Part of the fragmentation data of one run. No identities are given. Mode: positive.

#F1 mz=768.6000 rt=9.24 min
# mz, intensity
162.1137, 10
164.0104, 25
184.0760, 63
218.1373, 9
221.1410, 10
236.1498, 63
415.2558, 26
456.3714, 23
474.3775, 100
475.3820, 28
494.3491, 10
496.3636, 14
512.3525, 21
528.3852, 15
627.5320, 13
639.5044, 12
680.5093, 16
734.5924, 50
735.5950, 25
750.5828, 58
751.5901, 31
752.5955, 10

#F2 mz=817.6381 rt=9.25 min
# mz, intensity
124.0908, 2
177.1112, 2
179.1085, 2
181.0896, 2
184.0750, 4
189.1276, 2
194.1280, 2
197.2010, 2
199.0998, 2
229.1481, 2
240.1035, 2
249.2222, 2
278.2222, 2
303.1979, 2
335.1837, 2
354.3973, 2
505.3361, 4
547.3517, 2
561.3457, 2
814.5938, 2
815.5698, 4
817.6394, 100

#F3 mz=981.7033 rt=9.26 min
# mz, intensity
181.0506, 16
317.2094, 22
319.2196, 17
335.2184, 27
501.3503, 18
589.3675, 16
629.3983, 16
667.4427, 18
724.4842, 29
741.4896, 35
742.4752, 17
764.5233, 22
780.5886, 20
781.5233, 30
805.5269, 20
875.6057, 40
876.6107, 19
893.6137, 100
894.6173, 52
963.6938, 20
964.7045, 17
981.7051, 53

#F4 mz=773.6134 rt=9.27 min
# mz, intensity
144.1005, 1
184.0743, 14
236.1460, 2
237.1519, 2
239.1473, 1
354.4037, 1
377.3232, 1
378.3239, 1
415.2598, 1
417.2624, 1
433.3050, 2
474.3784, 2
475.3868, 3
476.3812, 2
514.3508, 1
735.5922, 2
736.5936, 1
737.5900, 1
752.5911, 2
771.5107, 1
771.5936, 1
773.6126, 100

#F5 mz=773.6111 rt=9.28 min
# mz, intensity
133.0897, 1
184.0742, 14
201.1328, 1
207.2183, 1
236.1496, 2
237.1574, 1
341.2956, 1
415.2577, 1
433.2853, 1
433.3148, 1
457.3669, 1
474.3694, 1
681.5045, 1
682.5229, 1
735.5922, 1
736.6143, 1
751.5986, 1
752.5970, 1
753.6191, 1
771.5364, 1
771.5939, 1
773.6119, 100

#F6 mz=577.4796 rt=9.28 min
# mz, intensity
239.2388, 3
267.2737, 3
270.3105, 5
300.3279, 3
575.4622, 66
577.4797, 100

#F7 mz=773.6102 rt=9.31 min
# mz, intensity
133.0886, 3
137.0955, 2
164.0146, 2
167.9855, 3
177.1200, 2
184.0749, 25
185.0770, 3
186.0796, 2
195.0138, 2
236.1495, 3
237.1522, 3
252.1805, 2
377.3200, 5
433.3057, 9
474.3858, 3
475.3787, 3
479.3324, 2
617.4155, 6
631.4357, 2
751.5977, 2
752.5950, 2
773.6127, 100

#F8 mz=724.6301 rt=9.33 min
# mz, intensity
119.0901, 48
123.1186, 4
133.0891, 71
134.0952, 10
135.0784, 5
177.1142, 64
178.1172, 5
221.1343, 15
239.1498, 9
283.1775, 8
327.1977, 12
337.2738, 20
371.2264, 100
372.2321, 14
392.2922, 5
677.4200, 4
681.4678, 6
685.4330, 4
724.6314, 16

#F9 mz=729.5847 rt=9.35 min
# mz, intensity
119.0892, 2
133.0887, 1
135.0818, 1
135.1210, 1
184.0753, 8
185.0813, 1
294.3079, 1
307.2950, 1
337.2716, 8
338.2750, 2
339.2873, 2
371.2278, 1
372.2300, 1
392.2888, 2
589.5613, 1
590.5576, 2
591.5582, 1
727.5590, 1
729.5858, 100

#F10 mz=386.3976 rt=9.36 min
# mz, intensity
282.3146, 88
283.3172, 21
284.3302, 100
285.3323, 16
300.3247, 86
301.3283, 16
368.3856, 17

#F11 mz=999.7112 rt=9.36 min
# mz, intensity
240.0572, 26
317.2068, 24
335.2192, 27
393.1904, 32
449.2465, 25
453.3054, 33
557.3391, 29
589.3701, 25
599.3864, 28
729.4905, 26
740.4749, 24
781.4752, 32
781.5067, 28
782.4908, 27
799.5331, 23
823.5428, 39
824.5360, 39
893.6242, 33
911.6204, 100
912.6203, 70
913.6252, 28
999.7172, 50

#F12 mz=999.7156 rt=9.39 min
# mz, intensity
335.2156, 28
557.3443, 41
599.3502, 24
629.3693, 49
630.3680, 34
669.3939, 58
670.4046, 31
685.4583, 44
699.4556, 28
717.4647, 33
739.4770, 30
741.4896, 24
757.4860, 39
763.4708, 27
781.4832, 58
783.4955, 29
823.5390, 25
851.5730, 32
869.5800, 35
911.6302, 100
912.6298, 49
999.7164, 49

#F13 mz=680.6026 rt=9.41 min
# mz, intensity
133.0897, 75
134.0916, 4
177.1140, 56
178.1167, 6
221.1426, 7
239.1516, 11
283.1741, 15
327.2013, 100
328.2073, 16
507.3593, 4
678.7050, 6
680.6072, 13

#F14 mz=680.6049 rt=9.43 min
# mz, intensity
109.1085, 5
123.1242, 6
125.0780, 6
133.0874, 68
167.0792, 4
177.1125, 38
190.1338, 4
195.1223, 7
221.1416, 8
239.1452, 18
261.1880, 5
278.2202, 7
283.1768, 22
327.2011, 100
328.2090, 7
340.3356, 4
356.3854, 9
357.1286, 4
509.3757, 5
677.4376, 4
678.7199, 13
680.6126, 7

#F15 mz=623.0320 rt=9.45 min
# mz, intensity
287.9487, 11
289.9451, 5
291.9364, 7
300.3289, 9
329.9554, 6
331.9539, 18
351.9612, 7
373.9633, 9
393.9688, 31
395.9674, 5
413.9773, 11
415.9745, 17
455.9828, 21
457.9818, 7
475.9915, 20
477.9875, 52
540.0054, 88
541.0101, 10
558.0186, 30
559.0220, 6
620.7036, 95
623.0302, 100

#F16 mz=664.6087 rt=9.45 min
# mz, intensity
100.0893, 8
177.1139, 30
193.1203, 26
195.1216, 12
196.1268, 11
213.0766, 16
241.2101, 15
282.3209, 9
283.1743, 100
284.1799, 10
285.1814, 11
300.3224, 17
301.2083, 8
323.3179, 9
340.3289, 10
352.3591, 10
535.4011, 15
622.0291, 15
661.4515, 11
662.7173, 82
662.7976, 9
664.6029, 55

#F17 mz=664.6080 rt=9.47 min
# mz, intensity
133.0876, 31
177.1132, 34
195.1233, 9
241.2167, 36
266.2801, 9
283.1380, 11
283.1756, 100
284.1778, 13
284.2956, 10
300.3286, 13
323.3308, 12
340.4013, 9
352.3586, 11
384.2463, 11
395.2721, 16
405.2523, 11
465.3518, 10
495.2587, 16
600.4664, 11
627.3602, 11
662.7155, 55
664.6055, 63

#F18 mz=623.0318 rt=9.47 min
# mz, intensity
245.9358, 4
269.9398, 5
289.9430, 7
300.3278, 12
331.9558, 11
351.2483, 7
351.9583, 14
353.9516, 4
393.9689, 18
395.9597, 6
413.9779, 12
415.9734, 8
455.9865, 9
457.9831, 6
475.9939, 18
477.9903, 32
478.9918, 5
540.0031, 77
541.0071, 13
558.0139, 31
620.7039, 100
623.0322, 87

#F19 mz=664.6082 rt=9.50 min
# mz, intensity
133.0898, 27
174.1340, 7
177.1184, 12
207.0964, 7
211.1022, 7
221.1385, 8
223.1546, 7
239.1442, 12
241.2118, 16
283.1747, 34
338.3845, 10
340.3507, 8
343.2264, 10
352.3601, 7
496.2598, 7
507.3622, 7
508.3531, 7
578.5013, 7
622.0316, 9
661.4930, 10
662.7200, 100
664.6072, 35

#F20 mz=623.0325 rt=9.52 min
# mz, intensity
239.1519, 11
289.9399, 6
300.3279, 13
331.9545, 12
351.9585, 12
353.9536, 6
393.9681, 22
413.9732, 14
415.9708, 11
455.9845, 16
457.9873, 6
475.9961, 17
477.9883, 29
491.3672, 6
540.0051, 71
541.0106, 8
558.0164, 23
559.0162, 6
620.5862, 6
620.7042, 100
621.4141, 6
623.0342, 54

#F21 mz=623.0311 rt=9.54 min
# mz, intensity
133.0888, 6
239.1507, 18
287.9425, 6
289.9446, 6
291.9413, 7
300.3243, 14
331.9525, 13
351.9619, 8
393.9691, 17
413.9745, 13
415.9694, 7
455.9876, 16
457.9822, 8
475.9915, 15
477.9893, 28
540.0051, 74
541.0084, 10
558.0181, 31
620.5880, 9
620.7067, 100
621.5025, 6
623.0341, 66

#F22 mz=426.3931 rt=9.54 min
# mz, intensity
96.0867, 4
98.1026, 4
104.0757, 6
132.1043, 4
177.1548, 4
181.1250, 5
226.2523, 5
237.1024, 5
282.3145, 6
338.3730, 12
339.3776, 5
352.3911, 7
354.2849, 5
356.3057, 6
356.3504, 100
357.3580, 22
358.3584, 8
380.4221, 4
408.4548, 12
423.4930, 5
424.4522, 9
426.3897, 7

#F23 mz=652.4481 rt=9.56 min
# mz, intensity
383.1378, 12
439.2005, 43
440.2054, 9
495.2642, 100
496.2725, 27
497.2730, 11
551.3278, 60
552.3284, 24
553.3277, 4
607.3896, 31
608.3942, 20
648.7384, 6
649.4865, 5
649.5419, 4
649.7426, 12
650.6777, 9
650.7328, 8

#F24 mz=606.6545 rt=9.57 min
# mz, intensity
267.2680, 8
282.3216, 3
284.3213, 3
296.3309, 5
300.3253, 3
310.3008, 3
323.1887, 3
323.3295, 3
325.2083, 7
352.3944, 4
356.3836, 4
383.1325, 5
439.2067, 13
440.2044, 3
495.2632, 11
496.2608, 3
551.3237, 4
552.3278, 4
590.6535, 6
604.5053, 3
604.6704, 4
606.6558, 100

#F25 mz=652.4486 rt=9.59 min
# mz, intensity
205.1465, 6
282.2845, 10
282.3235, 9
300.2941, 9
383.1464, 12
439.2000, 49
440.2084, 18
465.3132, 8
479.3748, 10
495.2635, 100
496.2675, 33
497.2746, 10
551.3253, 59
552.3266, 23
607.3884, 28
608.4062, 9
648.7338, 15
649.5110, 13
649.5442, 12
649.7399, 59
650.6880, 13
650.7419, 26

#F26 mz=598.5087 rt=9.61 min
# mz, intensity
141.1347, 2
175.1200, 2
283.2619, 3
317.1691, 3
339.2412, 3
342.2361, 3
342.3985, 2
356.3990, 3
357.3846, 4
382.4060, 3
385.2950, 6
406.4421, 2
429.3214, 4
430.3219, 3
537.6090, 3
594.6780, 11
595.6202, 3
595.6817, 39
596.5228, 3
596.6330, 4
596.6832, 5
598.5112, 100

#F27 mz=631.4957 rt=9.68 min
# mz, intensity
362.1872, 5
418.2493, 23
419.2538, 5
474.3116, 100
475.3152, 28
476.3226, 4
530.3749, 73
531.3769, 24
586.4374, 40
587.4423, 17

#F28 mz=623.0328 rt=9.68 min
# mz, intensity
195.1259, 8
204.9732, 7
269.9432, 9
290.9289, 7
300.3280, 18
331.9546, 13
349.9613, 7
351.9583, 9
353.9545, 6
373.9602, 8
393.9722, 26
413.9773, 18
415.9751, 23
455.9873, 18
475.9909, 24
477.9882, 38
539.9506, 6
540.0057, 100
541.0143, 11
558.0152, 41
620.7053, 51
623.0323, 91

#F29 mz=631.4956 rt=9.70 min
# mz, intensity
418.2502, 24
419.2539, 5
474.3119, 100
475.3154, 29
476.3187, 4
530.3756, 65
531.3774, 24
586.4383, 32
587.4427, 13

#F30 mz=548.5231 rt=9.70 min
# mz, intensity
107.0744, 6
133.0696, 4
133.0906, 27
151.0976, 9
177.1160, 7
195.1248, 100
196.1358, 6
215.1443, 5
267.2654, 18
282.3102, 6
296.3298, 26
356.3864, 11
493.9957, 5
534.5912, 5

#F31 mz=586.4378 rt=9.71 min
# mz, intensity
100.1136, 5
283.2625, 7
306.1218, 6
324.2033, 5
362.1849, 17
363.1848, 5
418.2469, 42
419.2555, 12
474.3093, 100
475.3147, 36
476.3250, 8
530.3760, 32
531.3749, 15
532.3846, 6
584.6042, 6
586.4366, 16

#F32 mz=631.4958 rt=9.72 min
# mz, intensity
223.0630, 4
255.2274, 5
319.2227, 4
326.3759, 8
342.2254, 4
362.1835, 5
418.2458, 32
474.3102, 100
475.3110, 25
530.3716, 61
531.3734, 22
586.4423, 44
587.4429, 20
588.4453, 8
593.4136, 9

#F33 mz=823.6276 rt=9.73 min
# mz, intensity
133.0904, 3
139.1133, 2
157.1247, 2
159.1220, 1
234.0767, 2
245.2365, 2
262.2216, 1
269.2448, 7
270.2480, 2
275.2099, 2
293.1527, 2
303.0721, 1
307.2606, 7
308.2646, 3
309.2610, 2
468.3910, 1
489.3647, 1
545.3660, 2
567.4006, 1
569.3369, 2
647.4625, 1
823.6282, 100

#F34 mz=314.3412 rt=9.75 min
# mz, intensity
226.2546, 10
240.2714, 6
244.2612, 8
254.2824, 9
268.3007, 7
282.3146, 100
283.3160, 17
284.3210, 6
312.3577, 5
314.3427, 13

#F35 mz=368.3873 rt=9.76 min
# mz, intensity
226.2176, 1
284.3035, 1
368.3873, 100

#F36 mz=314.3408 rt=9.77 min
# mz, intensity
114.1333, 5
184.2098, 5
226.2548, 19
244.2643, 8
254.2824, 4
268.3010, 8
282.3142, 100
283.3173, 34
314.3412, 12

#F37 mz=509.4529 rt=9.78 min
# mz, intensity
256.3001, 1
284.3309, 1
341.2638, 2
509.4521, 100

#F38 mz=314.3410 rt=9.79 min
# mz, intensity
142.1642, 5
226.2542, 13
240.2685, 4
268.2937, 6
282.3145, 100
283.3175, 19
314.3412, 11

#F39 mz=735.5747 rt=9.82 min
# mz, intensity
135.1194, 1
139.1489, 1
167.0744, 1
171.1214, 1
184.0767, 2
215.0745, 1
220.2193, 1
269.2478, 6
270.2561, 2
277.1396, 1
307.2581, 1
308.2711, 1
327.1954, 1
531.3807, 1
716.5656, 1
735.5767, 100

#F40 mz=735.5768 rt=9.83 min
# mz, intensity
184.0746, 1
244.0735, 1
269.2462, 4
270.2562, 1
281.2515, 1
307.2659, 1
308.2598, 2
309.2762, 1
474.3652, 1
511.2755, 1
733.6304, 1
735.5747, 100

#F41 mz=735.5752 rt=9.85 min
# mz, intensity
144.1048, 1
175.1035, 1
177.1049, 1
184.0762, 5
195.1369, 2
269.2500, 6
270.2458, 3
277.1364, 1
307.2539, 1
308.2684, 2
324.1776, 1
368.3885, 2
379.3387, 1
411.3708, 1
463.3580, 1
474.3772, 1
503.3659, 1
508.3987, 1
535.4463, 2
591.5248, 1
664.5390, 1
735.5739, 100

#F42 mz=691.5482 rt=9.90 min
# mz, intensity
173.0934, 1
175.1097, 1
238.0891, 1
239.2323, 1
269.2476, 3
270.2401, 1
308.2441, 1
309.2732, 1
601.4590, 1
617.3702, 1
691.5490, 100

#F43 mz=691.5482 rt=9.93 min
# mz, intensity
109.1062, 3
110.1088, 2
135.0827, 2
165.1265, 2
193.1604, 2
211.0608, 2
220.1357, 2
269.2459, 7
270.2451, 4
281.1863, 2
281.2532, 3
284.3383, 2
307.2614, 2
326.2231, 2
328.3559, 5
340.3238, 2
440.3602, 3
575.3756, 2
622.5490, 2
647.4147, 4
688.5355, 3
691.5500, 100

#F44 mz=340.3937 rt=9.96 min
# mz, intensity
135.1217, 4
206.0128, 3
296.1532, 4
340.3911, 100

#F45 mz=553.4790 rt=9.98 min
# mz, intensity
267.2667, 8
268.3000, 6
272.2964, 7
282.3172, 8
284.3250, 4
296.3304, 78
297.2359, 10
297.3300, 15
298.2375, 5
298.3362, 5
300.3268, 16
338.3820, 5
356.3844, 24
357.3932, 9
534.5998, 5
535.6006, 7
550.6274, 57
551.4637, 100
551.6278, 51
553.4797, 97

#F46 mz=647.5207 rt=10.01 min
# mz, intensity
151.1143, 1
181.0817, 1
193.1235, 2
269.2460, 12
270.2487, 3
277.1729, 1
291.2026, 2
323.1902, 3
336.3418, 1
340.3775, 2
363.1639, 2
379.1459, 1
385.2285, 2
419.2232, 2
479.2792, 2
479.3369, 2
483.2411, 1
535.3282, 1
591.4003, 2
645.4510, 2
645.5044, 2
647.5234, 100

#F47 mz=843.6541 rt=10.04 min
# mz, intensity
111.1185, 1
126.1004, 1
196.0635, 1
269.1053, 1
278.2214, 1
283.2648, 3
284.2270, 1
284.2656, 5
416.2843, 1
437.2994, 1
475.3912, 1
491.3317, 1
547.4156, 1
585.3936, 1
587.4019, 1
687.5244, 1
707.5404, 1
772.5174, 1
841.6007, 1
843.6562, 100

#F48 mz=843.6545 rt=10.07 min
# mz, intensity
183.1400, 2
222.9837, 3
255.1558, 2
283.2661, 4
284.2670, 5
308.1604, 2
427.2821, 2
467.4433, 3
492.3727, 2
605.4099, 2
755.6097, 3
839.5836, 2
841.6124, 4
843.6564, 100

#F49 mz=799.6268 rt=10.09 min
# mz, intensity
161.1400, 1
184.0724, 1
194.9989, 1
283.2628, 2
284.2662, 2
285.2736, 1
673.4508, 1
799.6277, 100

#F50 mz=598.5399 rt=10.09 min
# mz, intensity
109.1088, 4
151.1011, 4
245.2271, 8
307.2616, 100
308.2649, 26
594.6888, 5
595.6863, 16

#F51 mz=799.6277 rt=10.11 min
# mz, intensity
283.2610, 3
284.2621, 3
317.2016, 1
545.3452, 1
799.6275, 100

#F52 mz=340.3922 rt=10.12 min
# mz, intensity
165.0529, 4
254.1493, 4
296.2529, 4
338.2750, 5
338.3820, 5
340.3923, 100

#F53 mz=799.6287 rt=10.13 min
# mz, intensity
146.9818, 2
169.0548, 3
184.0735, 3
195.0055, 4
209.0932, 2
219.1382, 3
231.2022, 2
243.1389, 3
262.2659, 2
284.2659, 5
381.1764, 2
383.4370, 3
485.3519, 2
519.3201, 2
546.3408, 2
557.4371, 2
568.4575, 2
670.6561, 2
671.5668, 2
796.5519, 2
797.6062, 4
799.6274, 100

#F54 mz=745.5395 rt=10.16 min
# mz, intensity
247.1308, 4
335.2173, 16
433.3078, 100
434.3099, 31
435.3131, 6
492.3191, 16
493.3189, 6
505.3298, 12
616.4532, 5
657.4445, 26
658.4495, 10
727.5215, 4
728.5361, 4
745.5428, 10

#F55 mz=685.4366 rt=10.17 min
# mz, intensity
685.4363, 100

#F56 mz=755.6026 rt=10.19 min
# mz, intensity
95.0722, 1
97.0827, 1
184.0759, 1
195.0001, 1
237.1669, 1
283.2676, 2
284.2735, 1
327.2077, 1
439.2137, 1
474.3796, 1
495.2650, 2
499.3710, 1
551.3271, 1
552.3328, 1
608.3995, 1
663.4608, 1
685.4360, 10
686.4501, 4
687.4313, 2
734.5923, 2
735.5977, 1
755.6021, 100

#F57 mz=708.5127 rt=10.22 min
# mz, intensity
283.2643, 5
439.2016, 18
440.2050, 5
495.2654, 84
496.2704, 26
497.2716, 6
551.3282, 100
552.3322, 32
553.3356, 7
607.3915, 81
608.3955, 31
609.3962, 10
663.4554, 53
664.4575, 20
665.4606, 6

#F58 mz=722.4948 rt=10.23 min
# mz, intensity
439.2065, 8
495.2660, 35
496.2717, 12
551.3283, 38
552.3309, 16
607.3936, 27
608.3927, 9
663.4584, 16
664.4585, 6
685.4371, 100
686.4449, 6

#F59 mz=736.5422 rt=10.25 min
# mz, intensity
104.1173, 34
139.0427, 23
283.2609, 92
284.2598, 36
309.2788, 21
310.2774, 21
440.2086, 28
495.2602, 22
500.3915, 20
551.3250, 100
552.3374, 61
609.3966, 33
665.4407, 23
734.6342, 41

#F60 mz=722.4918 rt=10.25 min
# mz, intensity
439.2018, 5
495.2642, 24
496.2696, 7
551.3272, 23
552.3298, 8
607.3901, 16
608.3920, 6
663.4518, 8
664.4565, 4
685.4352, 100
686.4427, 5

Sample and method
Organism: Trachymyrmex septentrionalis
Instrument: impact
Study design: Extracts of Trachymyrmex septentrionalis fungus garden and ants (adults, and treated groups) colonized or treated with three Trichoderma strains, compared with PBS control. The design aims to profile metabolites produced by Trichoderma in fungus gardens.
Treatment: Trichoderma sp. JKS1879
Extract: dichloromethane-methanol 2:1
Title: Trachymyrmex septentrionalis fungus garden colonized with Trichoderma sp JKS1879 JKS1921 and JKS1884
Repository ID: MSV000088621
